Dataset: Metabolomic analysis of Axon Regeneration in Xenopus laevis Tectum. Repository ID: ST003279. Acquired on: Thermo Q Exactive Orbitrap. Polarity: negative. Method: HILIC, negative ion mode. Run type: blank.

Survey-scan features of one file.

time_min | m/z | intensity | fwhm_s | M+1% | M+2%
0.09 | 93.007 | 1.8e4 | 8 | - | -
0.09 | 82.953 | 1.0e4 | 15 | - | -
0.09 | 189.931 | 8.3e3 | 13 | - | -
0.09 | 188.933 | 3.2e3 | 13 | - | -
0.12 | 98.906 | 6.9e3 | 16 | - | -
0.12 | 126.880 | 5.4e3 | 7 | - | -
0.12 | 100.903 | 4.6e3 | 7 | - | -
0.12 | 107.955 | 2.8e3 | 7 | - | -
0.12 | 87.726 | 2.2e3 | 10 | - | -
0.15 | 158.870 | 6.0e3 | 14 | - | -
0.18 | 137.008 | 1.1e4 | 7 | - | -
0.18 | 230.766 | 9.8e3 | 10 | - | -
0.18 | 234.761 | 8.9e3 | 7 | - | -
0.18 | 146.938 | 7.6e3 | 10 | - | -
0.18 | 136.909 | 3.8e3 | 10 | - | -
0.18 | 236.759 | 2.5e3 | 9 | - | -
0.23 | 172.091 | 6.0e3 | 38 | - | -
0.23 | 308.982 | 7.4e2 | 15 | - | -
0.29 | 128.959 | 1.2e4 | 9 | - | -
0.29 | 134.867 | 7.1e3 | 12 | - | -
0.29 | 134.849 | 2.4e3 | 12 | - | -
0.29 | 132.882 | 1.7e3 | 15 | - | -
0.29 | 201.821 | 7.5e2 | 18 | - | -
0.36 | 230.766 | 2.0e4 | 10 | - | -
0.36 | 178.815 | 1.8e4 | 8 | - | -
0.36 | 234.762 | 1.7e4 | 7 | - | -
0.36 | 182.896 | 1.4e4 | 8 | - | -
0.36 | 125.899 | 1.1e4 | 7 | - | -
0.36 | 309.959 | 1.1e4 | 8 | - | -
0.36 | 125.898 | 6.6e3 | 10 | - | -
0.36 | 126.880 | 6.5e3 | 10 | - | -
0.36 | 144.922 | 4.3e3 | 7 | - | -
0.36 | 264.935 | 4.3e3 | 8 | - | -
0.36 | 214.880 | 3.7e3 | 16 | - | -
0.36 | 185.865 | 3.2e3 | 18 | - | -
0.36 | 253.773 | 3.2e3 | 12 | - | -
0.36 | 384.936 | 2.8e3 | 10 | - | -
0.38 | 82.953 | 2.0e4 | 6 | - | -
0.38 | 102.956 | 1.4e4 | 9 | - | -
0.38 | 235.926 | 1.3e4 | 6 | - | -
0.38 | 248.961 | 1.2e4 | 8 | - | -
0.38 | 135.970 | 1.2e4 | 17 | - | -
0.38 | 258.916 | 1.2e4 | 9 | - | -
0.38 | 312.732 | 1.1e4 | 7 | - | -
0.38 | 244.807 | 1.1e4 | 14 | - | -
0.38 | 246.805 | 9.5e3 | 6 | - | -
0.38 | 158.870 | 9.4e3 | 6 | - | -
0.38 | 231.932 | 8.6e3 | 5 | - | -
0.38 | 188.933 | 8.5e3 | 30 | - | -
0.38 | 314.729 | 8.1e3 | 7 | - | -
0.38 | 129.975 | 7.7e3 | 13 | - | -
0.38 | 84.950 | 7.4e3 | 9 | - | -
0.38 | 179.902 | 7.2e3 | 8 | - | -
0.38 | 248.887 | 6.6e3 | 6 | - | -
0.38 | 108.935 | 6.6e3 | 6 | - | -
0.38 | 100.904 | 6.3e3 | 22 | - | -
0.38 | 229.791 | 6.3e3 | 7 | - | -
0.38 | 196.947 | 5.6e3 | 11 | - | -
0.38 | 116.927 | 5.3e3 | 9 | - | -
0.38 | 118.014 | 5.3e3 | 9 | - | -
0.38 | 316.801 | 5.1e3 | 10 | - | -
0.38 | 197.889 | 5.0e3 | 13 | - | -
0.38 | 154.923 | 4.5e3 | 9 | - | -
0.38 | 207.918 | 4.3e3 | 9 | - | -
0.38 | 181.860 | 4.3e3 | 6 | - | -
0.38 | 168.875 | 4.3e3 | 15 | - | -
0.38 | 233.827 | 3.9e3 | 11 | - | -
0.38 | 174.864 | 3.8e3 | 13 | - | -
0.38 | 169.873 | 3.8e3 | 10 | - | -
0.38 | 127.896 | 3.7e3 | 13 | - | -
0.38 | 789.515 | 1.7e3 | 13 | - | -
0.43 | 259.001 | 1.0e4 | 9 | - | -
0.43 | 230.986 | 2.9e3 | 9 | - | -
0.43 | 156.872 | 2.1e3 | 20 | - | -
0.43 | 419.084 | 1.7e3 | 13 | - | -
0.43 | 158.987 | 1.5e3 | 13 | - | -
0.43 | 233.112 | 1.0e3 | 13 | - | -
0.43 | 259.988 | 9.3e2 | 8 | - | -
0.48 | 112.982 | 1.0e4 | 21 | - | -
0.48 | 441.681 | 2.9e3 | 13 | - | -
0.48 | 112.989 | 2.1e3 | 24 | - | -
0.48 | 443.678 | 1.9e3 | 8 | - | -
0.48 | 87.726 | 1.2e3 | 6 | - | -
0.48 | 409.192 | 1.0e3 | 20 | - | -
0.51 | 134.893 | 2.7e3 | 18 | - | -
0.56 | 189.931 | 1.1e4 | 7 | - | -
0.56 | 180.878 | 1.1e4 | 20 | - | -
0.56 | 172.091 | 1.1e4 | 23 | - | -
0.56 | 257.819 | 9.5e3 | 14 | - | -
0.56 | 137.008 | 9.4e3 | 7 | - | -
0.56 | 156.056 | 8.4e3 | 23 | - | -
0.56 | 135.019 | 7.8e3 | 15 | - | -
0.56 | 112.986 | 7.3e3 | 15 | - | -
0.56 | 180.812 | 7.0e3 | 19 | - | -
0.56 | 201.122 | 5.4e3 | 23 | - | -
0.56 | 121.912 | 4.4e3 | 20 | - | -
0.56 | 287.079 | 4.0e3 | 17 | - | -
0.56 | 159.878 | 3.8e3 | 17 | - | -
0.56 | 132.826 | 3.4e3 | 17 | - | -
0.56 | 134.822 | 3.4e3 | 14 | - | -
0.56 | 264.136 | 3.2e3 | 17 | - | -
0.56 | 146.907 | 3.2e3 | 20 | - | -
0.56 | 141.867 | 3.1e3 | 35 | - | -
0.56 | 259.816 | 3.0e3 | 19 | - | -
0.56 | 172.027 | 2.9e3 | 17 | - | -
0.56 | 112.953 | 2.6e3 | 30 | - | -
0.56 | 472.039 | 2.1e3 | 13 | - | -
0.56 | 419.221 | 2.0e3 | 19 | - | -
0.56 | 155.876 | 1.9e3 | 11 | - | -
0.56 | 301.100 | 1.7e3 | 24 | - | -
0.56 | 144.056 | 1.6e3 | 27 | - | -
0.56 | 223.083 | 1.5e3 | 23 | - | -
0.56 | 789.484 | 1.2e3 | 34 | - | -
0.59 | 135.970 | 2.1e4 | 12 | - | -
0.59 | 169.833 | 2.1e4 | 14 | - | -
0.59 | 128.959 | 2.0e4 | 10 | - | -
0.59 | 146.938 | 2.0e4 | 15 | - | -
0.59 | 176.817 | 1.8e4 | 15 | - | -
0.59 | 248.961 | 1.7e4 | 14 | - | -
0.59 | 144.894 | 1.6e4 | 12 | - | -
0.59 | 182.896 | 1.4e4 | 14 | - | -
0.59 | 256.050 | 1.3e4 | 14 | 13 | 33
0.59 | 161.842 | 1.1e4 | 12 | - | -
0.59 | 166.832 | 1.1e4 | 12 | - | -
0.59 | 144.893 | 1.1e4 | 12 | - | -
0.59 | 129.975 | 1.0e4 | 12 | - | -
0.59 | 191.855 | 9.2e3 | 17 | - | -
0.59 | 171.831 | 9.1e3 | 23 | - | -
0.59 | 255.822 | 8.1e3 | 12 | - | -
0.59 | 214.880 | 7.5e3 | 17 | - | -
0.59 | 316.948 | 7.4e3 | 15 | - | -
0.59 | 235.926 | 7.3e3 | 10 | - | -
0.59 | 336.859 | 7.2e3 | 14 | - | -
0.59 | 258.916 | 7.2e3 | 17 | - | -
0.59 | 126.880 | 7.1e3 | 15 | - | -
0.59 | 152.925 | 7.1e3 | 12 | - | -
0.59 | 196.946 | 7.0e3 | 10 | - | -
0.59 | 264.935 | 6.6e3 | 7 | - | -
0.59 | 231.932 | 6.2e3 | 15 | - | -
0.59 | 179.902 | 5.6e3 | 14 | - | -
0.59 | 185.865 | 5.5e3 | 12 | - | -
0.59 | 314.113 | 5.4e3 | 26 | - | -
0.59 | 248.887 | 5.1e3 | 14 | - | -
0.59 | 332.922 | 4.8e3 | 11 | - | -
0.59 | 169.873 | 4.3e3 | 12 | - | -
0.59 | 165.902 | 4.2e3 | 17 | - | -
0.59 | 197.889 | 4.1e3 | 15 | - | -
0.59 | 231.071 | 4.1e3 | 21 | - | -
0.59 | 116.927 | 3.9e3 | 11 | - | -
0.59 | 238.858 | 3.9e3 | 17 | - | -
0.59 | 200.871 | 3.9e3 | 15 | - | -
0.59 | 384.936 | 3.7e3 | 14 | - | -
0.59 | 154.923 | 3.7e3 | 12 | - | -
0.59 | 144.923 | 3.6e3 | 15 | - | -
0.59 | 339.200 | 3.3e3 | 17 | - | -
0.59 | 215.868 | 3.2e3 | 10 | - | -
0.59 | 90.993 | 3.2e3 | 9 | - | -
0.59 | 174.864 | 3.1e3 | 17 | - | -
0.59 | 124.954 | 3.1e3 | 15 | - | -
0.59 | 306.773 | 3.0e3 | 24 | - | -
0.59 | 189.892 | 3.0e3 | 17 | - | -
0.59 | 217.865 | 2.9e3 | 11 | - | -
0.59 | 181.899 | 2.9e3 | 12 | - | -
0.59 | 171.870 | 2.8e3 | 14 | - | -
0.59 | 225.897 | 2.8e3 | 13 | - | -
0.59 | 318.798 | 2.8e3 | 12 | - | -
0.59 | 308.770 | 2.7e3 | 19 | - | -
0.59 | 197.963 | 2.5e3 | 8 | - | -
0.59 | 134.859 | 2.5e3 | 12 | - | -
0.59 | 90.979 | 2.3e3 | 7 | - | -
0.59 | 121.010 | 2.2e3 | 19 | - | -
0.59 | 325.833 | 2.0e3 | 33 | - | -
0.59 | 118.930 | 1.9e3 | 10 | - | -
0.59 | 163.907 | 1.8e3 | 10 | - | -
0.59 | 210.900 | 1.7e3 | 17 | - | -
0.59 | 288.088 | 1.7e3 | 7 | - | -
0.59 | 309.067 | 1.7e3 | 33 | - | -
0.59 | 160.995 | 1.6e3 | 24 | - | -
0.59 | 267.953 | 1.6e3 | 12 | - | -
0.59 | 194.103 | 1.6e3 | 8 | - | -
0.59 | 135.075 | 1.4e3 | 43 | - | -
0.59 | 215.892 | 1.3e3 | 13 | - | -
0.59 | 252.014 | 1.2e3 | 15 | - | -
0.59 | 125.872 | 8.3e2 | 17 | - | -
0.62 | 160.843 | 1.9e4 | 14 | - | -
0.62 | 82.953 | 1.5e4 | 8 | - | -
0.62 | 102.956 | 1.4e4 | 6 | - | -
0.62 | 132.869 | 1.4e4 | 10 | - | -
0.62 | 98.906 | 1.1e4 | 12 | - | -
0.62 | 172.083 | 7.9e3 | 23 | - | -
0.62 | 234.761 | 6.9e3 | 21 | - | -
0.62 | 192.928 | 5.7e3 | 17 | - | -
0.62 | 326.830 | 5.4e3 | 14 | - | -
0.62 | 100.904 | 5.0e3 | 12 | - | -
0.62 | 180.813 | 4.6e3 | 15 | - | -
0.62 | 84.950 | 4.6e3 | 14 | - | -
0.62 | 134.860 | 4.5e3 | 12 | - | -
0.62 | 104.953 | 4.3e3 | 8 | - | -
0.62 | 118.014 | 4.2e3 | 11 | - | -
0.62 | 100.903 | 4.0e3 | 14 | - | -
0.62 | 277.131 | 3.9e3 | 15 | - | -
0.62 | 316.801 | 3.7e3 | 14 | - | -
0.62 | 207.918 | 3.1e3 | 12 | - | -
0.62 | 219.090 | 2.6e3 | 12 | - | -
0.62 | 98.948 | 2.5e3 | 7 | - | -
0.62 | 245.853 | 2.2e3 | 15 | - | -
0.62 | 94.964 | 2.1e3 | 9 | - | -
0.62 | 250.884 | 2.1e3 | 27 | - | -
0.62 | 131.035 | 2.1e3 | 26 | - | -
0.62 | 386.842 | 2.1e3 | 12 | - | -
0.62 | 182.810 | 2.0e3 | 14 | - | -
0.62 | 94.003 | 1.9e3 | 10 | - | -
0.62 | 400.910 | 1.7e3 | 14 | - | -
0.62 | 408.180 | 1.7e3 | 13 | - | -
0.62 | 395.176 | 1.5e3 | 17 | - | -
0.62 | 432.097 | 1.5e3 | 28 | - | -
0.62 | 428.122 | 1.4e3 | 13 | - | -
0.62 | 119.007 | 1.1e3 | 15 | - | -
0.66 | 309.959 | 1.8e4 | 12 | 11 | 16
0.66 | 298.943 | 1.7e4 | 12 | - | -
0.66 | 244.807 | 1.7e4 | 17 | - | -
0.66 | 345.184 | 1.5e4 | 12 | 19 | -
0.66 | 246.805 | 1.5e4 | 17 | - | -
0.66 | 125.899 | 1.4e4 | 15 | - | -
0.66 | 132.864 | 1.2e4 | 16 | - | -
0.66 | 179.862 | 1.1e4 | 12 | - | -
0.66 | 125.898 | 1.1e4 | 15 | - | -
0.66 | 328.128 | 1.1e4 | 23 | - | -
0.66 | 187.894 | 7.9e3 | 12 | - | -
0.66 | 158.870 | 7.6e3 | 19 | - | -
0.66 | 181.860 | 6.8e3 | 12 | - | -
0.66 | 300.097 | 6.4e3 | 20 | - | -
0.66 | 260.141 | 6.3e3 | 20 | - | -
0.66 | 218.817 | 6.2e3 | 12 | - | -
0.66 | 220.814 | 6.0e3 | 19 | - | -
0.66 | 210.884 | 5.8e3 | 12 | - | -
0.66 | 127.896 | 5.6e3 | 12 | - | -
0.66 | 232.109 | 5.6e3 | 14 | - | -
0.66 | 179.863 | 5.4e3 | 15 | - | -
0.66 | 146.891 | 5.2e3 | 14 | - | -
0.66 | 248.803 | 5.1e3 | 20 | - | -
0.66 | 186.001 | 5.1e3 | 15 | - | -
0.66 | 139.896 | 5.1e3 | 12 | - | -
0.66 | 108.934 | 5.0e3 | 12 | - | -
0.66 | 321.103 | 4.9e3 | 19 | - | -
0.66 | 246.125 | 3.8e3 | 17 | - | -
0.66 | 245.989 | 3.5e3 | 20 | - | -
0.66 | 368.084 | 3.4e3 | 20 | - | -
0.66 | 263.115 | 3.4e3 | 12 | - | -
0.66 | 279.056 | 2.9e3 | 21 | - | -
0.66 | 222.811 | 2.8e3 | 32 | - | -
0.66 | 102.901 | 2.7e3 | 30 | - | -
0.66 | 231.829 | 2.7e3 | 25 | - | -
0.66 | 313.737 | 2.4e3 | 16 | - | -
0.66 | 156.873 | 2.4e3 | 14 | - | -
0.66 | 233.827 | 2.3e3 | 21 | - | -
0.66 | 348.010 | 2.2e3 | 29 | - | -
0.66 | 110.933 | 2.1e3 | 14 | - | -
0.66 | 350.008 | 2.1e3 | 12 | - | -
0.66 | 236.081 | 2.0e3 | 17 | - | -
0.66 | 436.072 | 1.8e3 | 8 | - | -
0.66 | 333.995 | 1.6e3 | 17 | - | -
0.66 | 319.979 | 1.6e3 | 16 | - | -
0.66 | 308.998 | 1.6e3 | 19 | - | -
0.66 | 172.148 | 1.5e3 | 30 | - | -
0.66 | 169.992 | 1.4e3 | 19 | - | -
0.66 | 266.799 | 1.2e3 | 16 | - | -
0.66 | 191.997 | 1.1e3 | 34 | - | -
0.66 | 105.988 | 1.0e3 | 21 | - | -
0.70 | 160.867 | 4.1e3 | 17 | - | -
0.70 | 255.771 | 3.4e3 | 34 | - | -
0.70 | 265.750 | 3.2e3 | 25 | - | -
0.70 | 433.236 | 2.8e3 | 17 | - | -
0.70 | 197.801 | 2.3e3 | 19 | - | -
0.70 | 132.872 | 2.2e3 | 12 | - | -
0.70 | 195.804 | 2.1e3 | 33 | - | -
0.70 | 257.768 | 1.9e3 | 14 | - | -
0.70 | 237.795 | 1.9e3 | 12 | - | -
0.70 | 160.837 | 1.8e3 | 19 | - | -
0.70 | 132.873 | 1.8e3 | 31 | - | -
0.70 | 162.865 | 1.8e3 | 25 | - | -
0.70 | 228.935 | 1.6e3 | 12 | - | -
0.70 | 239.793 | 1.4e3 | 16 | - | -
0.70 | 271.744 | 1.2e3 | 10 | - | -
0.73 | 230.766 | 1.0e4 | 25 | - | -
0.73 | 232.764 | 1.0e4 | 19 | - | -
0.73 | 159.867 | 5.6e3 | 14 | - | -
0.73 | 335.862 | 3.2e3 | 14 | - | -
0.73 | 236.759 | 2.5e3 | 24 | - | -
0.73 | 338.859 | 1.8e3 | 10 | - | -
0.76 | 223.792 | 3.1e3 | 12 | - | -
0.76 | 212.834 | 2.3e3 | 14 | - | -
0.76 | 221.806 | 1.8e3 | 20 | - | -
0.76 | 423.233 | 1.2e3 | 10 | - | -
0.76 | 250.800 | 1.2e3 | 16 | - | -
0.79 | 312.732 | 1.7e4 | 22 | - | -
0.79 | 512.329 | 1.5e4 | 9 | 39 | -
0.79 | 314.729 | 1.2e4 | 22 | 23 | 51
0.79 | 310.734 | 1.1e4 | 22 | - | -
0.79 | 229.791 | 6.5e3 | 25 | - | -
0.79 | 267.748 | 6.0e3 | 21 | - | -
0.79 | 269.746 | 4.4e3 | 23 | - | -
0.79 | 197.802 | 4.0e3 | 25 | - | -
0.82 | 584.444 | 1.2e3 | 21 | - | -
0.82 | 87.717 | 1.0e3 | 15 | - | -
0.86 | 148.952 | 9.2e3 | 15 | - | -
0.86 | 608.444 | 1.1e3 | 15 | - | -
0.91 | 142.896 | 2.1e4 | 5 | - | -
0.91 | 189.931 | 1.9e4 | 5 | - | -
0.91 | 102.956 | 1.6e4 | 5 | - | -
0.91 | 82.953 | 1.4e4 | 7 | - | -
0.91 | 182.896 | 1.3e4 | 5 | - | -
0.91 | 146.938 | 1.3e4 | 10 | - | -
0.91 | 336.859 | 1.2e4 | 15 | - | -
0.91 | 196.947 | 8.2e3 | 5 | - | -
0.91 | 258.916 | 8.1e3 | 10 | - | -
0.91 | 129.975 | 8.1e3 | 5 | - | -
0.91 | 235.926 | 7.9e3 | 7 | - | -
0.91 | 326.830 | 7.2e3 | 15 | - | -
0.91 | 152.925 | 6.6e3 | 5 | - | -
0.91 | 192.928 | 6.3e3 | 10 | - | -
0.91 | 231.932 | 5.9e3 | 7 | - | -
0.91 | 179.902 | 5.6e3 | 5 | - | -
0.91 | 84.950 | 5.3e3 | 10 | - | -
0.91 | 118.014 | 5.3e3 | 17 | - | -
0.91 | 248.887 | 5.1e3 | 10 | - | -
0.91 | 316.801 | 4.1e3 | 17 | - | -
0.91 | 194.924 | 3.6e3 | 18 | - | -
0.91 | 146.891 | 3.3e3 | 5 | - | -
0.91 | 318.799 | 2.8e3 | 19 | - | -
0.91 | 297.153 | 2.4e3 | 17 | - | -
0.91 | 87.720 | 9.6e2 | 27 | - | -
0.95 | 305.963 | 2.1e4 | 7 | - | -
0.95 | 307.961 | 2.0e4 | 7 | 10 | -
0.95 | 255.822 | 1.9e4 | 7 | - | -
0.95 | 248.961 | 1.6e4 | 5 | - | -
0.95 | 178.815 | 1.6e4 | 7 | - | -
0.95 | 209.833 | 1.5e4 | 7 | - | -
0.95 | 353.213 | 1.5e4 | 21 | 18 | -
0.95 | 203.799 | 1.5e4 | 17 | - | -
0.95 | 135.970 | 1.3e4 | 10 | - | -
0.95 | 176.817 | 1.3e4 | 7 | - | -
0.95 | 194.988 | 1.1e4 | 23 | - | -
0.95 | 191.855 | 9.4e3 | 5 | - | -
0.95 | 241.758 | 8.3e3 | 16 | - | -
0.95 | 259.816 | 8.1e3 | 7 | - | -
0.95 | 316.948 | 6.9e3 | 13 | - | -
0.95 | 185.865 | 6.1e3 | 5 | - | -
0.95 | 199.799 | 6.1e3 | 13 | - | -
0.95 | 126.880 | 5.3e3 | 7 | - | -
0.95 | 439.685 | 5.1e3 | 11 | - | -
0.95 | 441.682 | 5.1e3 | 9 | - | -
0.95 | 459.291 | 4.9e3 | 21 | 25 | -
0.95 | 375.210 | 4.8e3 | 15 | - | -
0.95 | 128.877 | 4.1e3 | 9 | - | -
0.95 | 332.922 | 3.9e3 | 9 | - | -
0.95 | 203.844 | 3.6e3 | 9 | - | -
0.95 | 180.812 | 3.2e3 | 7 | - | -
0.95 | 161.849 | 3.1e3 | 13 | - | -
0.95 | 443.679 | 3.0e3 | 11 | - | -
0.95 | 163.111 | 2.4e3 | 13 | - | -
0.95 | 157.862 | 2.3e3 | 17 | - | -
0.95 | 515.354 | 2.2e3 | 9 | - | -
0.95 | 211.058 | 2.1e3 | 7 | - | -
0.95 | 216.877 | 1.9e3 | 16 | - | -
0.95 | 506.708 | 1.8e3 | 21 | - | -
0.95 | 466.095 | 1.6e3 | 21 | - | -
0.95 | 125.872 | 1.6e3 | 6 | - | -
0.95 | 254.107 | 1.3e3 | 19 | - | -
0.95 | 413.650 | 1.3e3 | 21 | - | -
0.95 | 411.653 | 1.1e3 | 15 | - | -
0.95 | 309.067 | 8.2e2 | 19 | - | -
0.98 | 504.711 | 1.8e3 | 23 | - | -
1.04 | 112.982 | 4.7e3 | 26 | - | -
1.04 | 183.848 | 1.4e3 | 14 | - | -
1.04 | 346.872 | 9.0e2 | 56 | - | -
1.04 | 195.991 | 8.3e2 | 12 | - | -
1.04 | 379.109 | 7.7e2 | 23 | - | -
1.04 | 247.850 | 7.6e2 | 15 | - | -
1.08 | 180.899 | 1.8e4 | 8 | - | -
1.08 | 102.956 | 1.1e4 | 6 | - | -
1.08 | 218.817 | 9.0e3 | 10 | - | -
1.08 | 220.814 | 8.9e3 | 17 | - | -
1.08 | 189.931 | 6.9e3 | 8 | - | -
1.08 | 309.959 | 5.6e3 | 10 | - | -
1.08 | 185.865 | 4.8e3 | 10 | - | -
1.08 | 192.928 | 3.6e3 | 8 | - | -
1.08 | 464.098 | 2.1e3 | 8 | - | -
1.08 | 211.831 | 1.4e3 | 15 | - | -
1.11 | 138.005 | 1.9e4 | 7 | - | -
1.11 | 159.869 | 1.3e4 | 10 | - | -
1.11 | 195.815 | 5.4e3 | 10 | - | -
1.11 | 226.801 | 4.8e3 | 17 | - | -
1.11 | 239.760 | 4.2e3 | 10 | - | -
1.11 | 243.755 | 4.1e3 | 10 | - | -
1.11 | 199.810 | 4.0e3 | 17 | - | -
1.11 | 202.802 | 4.0e3 | 17 | - | -
1.11 | 197.801 | 3.2e3 | 21 | - | -
1.11 | 259.816 | 3.1e3 | 10 | - | -
1.11 | 224.827 | 2.7e3 | 10 | - | -
